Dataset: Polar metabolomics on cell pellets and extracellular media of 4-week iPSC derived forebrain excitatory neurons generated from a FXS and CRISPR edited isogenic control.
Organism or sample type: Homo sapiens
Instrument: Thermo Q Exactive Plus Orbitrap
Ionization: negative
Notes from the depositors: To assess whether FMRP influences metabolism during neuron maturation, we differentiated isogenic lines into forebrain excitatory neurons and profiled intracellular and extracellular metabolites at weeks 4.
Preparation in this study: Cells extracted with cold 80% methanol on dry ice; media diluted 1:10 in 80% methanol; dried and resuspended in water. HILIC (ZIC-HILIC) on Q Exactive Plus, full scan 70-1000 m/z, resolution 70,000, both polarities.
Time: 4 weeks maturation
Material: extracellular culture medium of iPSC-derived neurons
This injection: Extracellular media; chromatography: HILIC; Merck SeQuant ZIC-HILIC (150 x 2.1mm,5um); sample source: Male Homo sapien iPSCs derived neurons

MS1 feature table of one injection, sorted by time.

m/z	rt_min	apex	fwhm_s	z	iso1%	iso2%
117.020	8.47	2.3e5	16	-	-	-
143.035	8.47	1.3e5	7	-	-	-
115.014	8.47	1.2e5	16	-	-	-
122.071	8.47	1.1e5	20	-	-	-
166.009	8.47	9.6e4	19	-	-	-
215.068	8.47	8.8e4	16	-	-	-
303.069	8.47	8.5e4	13	-	-	-
93.045	8.49	4.4e5	32	-	-	-
135.030	8.49	2.0e5	10	-	-	-
76.003	8.49	1.7e5	20	-	-	-
172.051	8.49	1.5e5	16	-	-	-
203.057	8.49	1.5e5	20	-	-	-
225.099	8.49	1.4e5	10	-	-	-
232.084	8.49	1.4e5	10	-	-	-
215.093	8.49	1.0e5	19	-	-	-
153.030	8.49	1.0e5	17	-	-	-
144.019	8.49	1.0e5	13	-	-	-
123.030	8.49	9.5e4	16	-	-	-
187.073	8.49	9.4e4	10	-	-	-
187.098	8.49	8.8e4	75	-	-	-
447.156	8.49	8.4e4	14	1	19	-
239.040	8.51	1.8e5	18	-	-	-
355.978	8.51	9.0e4	16	-	-	-
275.024	8.51	8.4e4	14	-	-	-
105.037	8.54	7.2e5	14	-	-	-
446.152	8.54	5.0e5	13	-	-	-
144.027	8.54	2.4e5	17	-	-	-
217.063	8.54	2.2e5	9	-	-	-
253.042	8.54	2.1e5	10	-	-	-
285.987	8.54	1.6e5	13	-	-	-
104.037	8.54	1.5e5	11	-	-	-
106.068	8.54	1.4e5	9	-	-	-
315.025	8.54	1.0e5	12	-	-	-
279.000	8.54	1.0e5	13	-	-	-
358.085	8.54	9.9e4	8	1	7	-
247.034	8.54	9.4e4	10	-	-	-
144.014	8.54	9.4e4	22	-	-	-
130.050	8.56	8.0e5	7	-	-	-
146.045	8.56	5.0e5	11	-	-	-
72.008	8.56	3.8e5	16	-	-	-
116.045	8.56	2.8e5	11	-	-	-
94.003	8.56	2.2e5	20	-	-	-
104.038	8.56	1.6e5	10	-	-	-
154.055	8.56	1.4e5	22	-	-	-
189.012	8.56	1.3e5	16	-	-	-
370.096	8.56	1.0e5	8	-	-	-
243.071	8.59	4.4e5	10	1	7	-
143.035	8.59	1.0e5	7	-	-	-
103.998	8.59	1.0e5	122	-	-	-
220.084	8.59	8.9e4	13	-	-	-
149.071	8.59	8.5e4	17	-	-	-
214.048	8.61	8.0e5	11	-	-	-
356.099	8.61	2.0e5	10	-	-	-
293.099	8.61	1.6e5	13	1	9	-
115.003	8.61	1.5e5	13	-	-	-
156.029	8.61	1.5e5	9	-	-	-
126.018	8.63	9.0e4	9	-	-	-
96.968	8.66	4.1e5	20	-	-	-
119.034	8.66	8.5e4	10	-	-	-
159.030	8.68	2.6e5	19	-	-	-
182.058	8.68	2.6e5	13	-	-	-
132.029	8.71	4.2e5	13	-	-	-
78.958	8.71	1.7e5	29	-	-	-
244.059	8.71	1.5e5	13	-	-	-
131.082	8.71	1.5e5	13	-	-	-
91.049	8.71	1.2e5	10	-	-	-
174.088	8.71	1.1e5	10	-	-	-
226.073	8.75	1.8e5	4	-	-	-
135.030	8.75	1.7e5	10	-	-	-
143.035	8.75	1.4e5	12	-	-	-
239.105	8.75	1.4e5	12	-	-	-
213.078	8.75	1.4e5	32	-	-	-
132.039	8.75	1.2e5	12	-	-	-
224.094	8.75	1.2e5	7	-	-	-
170.046	8.75	1.1e5	12	-	-	-
164.065	8.75	8.9e4	7	-	-	-
268.096	8.75	8.6e4	4	-	-	-
217.083	8.78	9.8e4	13	-	-	-
80.010	8.83	9.2e4	65	-	-	-
100.984	8.85	1.7e5	73	-	-	-
169.097	8.85	1.5e5	65	-	-	-
171.006	8.85	9.9e4	10	-	-	-
154.946	8.87	6.2e5	26	-	-	-
216.036	8.87	1.6e5	27	-	-	-
162.959	8.90	2.4e5	26	-	-	-
208.934	8.90	1.2e5	25	-	-	-
173.957	8.92	2.0e5	25	-	-	-
174.954	8.92	1.6e5	26	-	-	-
192.051	8.92	1.5e5	40	-	-	-
74.992	8.92	1.4e5	26	-	-	-
232.925	8.95	2.5e5	28	-	-	-
316.065	8.95	1.4e5	9	-	-	-
228.932	8.95	1.2e5	21	-	-	-
180.957	8.95	1.1e5	20	-	-	-
122.966	8.95	1.0e5	27	-	-	-
274.105	8.97	3.5e5	9	1	5	-
87.007	8.97	3.0e5	48	-	-	-
225.089	8.99	2.6e5	16	-	-	-
174.078	8.99	2.6e5	53	-	-	-
224.094	8.99	1.3e5	6	-	-	-
